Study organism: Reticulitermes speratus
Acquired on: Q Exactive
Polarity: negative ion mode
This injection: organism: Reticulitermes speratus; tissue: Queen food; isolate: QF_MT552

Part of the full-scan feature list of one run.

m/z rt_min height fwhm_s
351.868 19.17 2.7e4 16
505.803 19.17 2.6e4 17
290.854 19.17 2.3e4 16
369.844 19.17 2.3e4 74
478.818 19.17 2.0e4 39
227.894 19.17 1.9e4 51
440.925 19.17 1.7e4 18
240.902 19.17 1.4e4 61
455.788 19.17 1.1e4 16
258.916 19.20 2.4e4 82
336.859 19.20 1.3e4 38
230.956 19.20 1.2e4 54
391.032 19.20 1.2e4 18
243.880 19.20 1.1e4 76
433.209 19.20 1.1e4 25
326.847 19.24 1.3e4 74
334.956 19.24 1.2e4 48
500.209 19.27 3.3e4 16
451.380 19.27 1.3e4 20
377.844 19.30 1.9e4 80
363.956 19.30 1.6e4 27
243.160 19.30 1.3e4 18
383.857 19.30 1.3e4 21
369.301 19.37 1.8e4 18
453.859 19.37 1.4e4 10
221.024 19.40 2.9e4 191
387.876 19.40 1.3e4 18
486.074 19.40 1.3e4 29
378.981 19.43 1.2e4 18
389.182 19.43 1.2e4 39
265.851 19.46 1.4e4 55
310.931 19.46 1.2e4 11
303.109 19.51 1.4e4 8
372.902 19.51 1.2e4 16
291.865 19.54 1.7e4 14
336.859 19.54 1.4e4 20
299.259 19.57 4.1e4 15
434.166 19.57 1.6e4 43
343.894 19.57 1.5e4 43
233.946 19.60 2.6e4 30
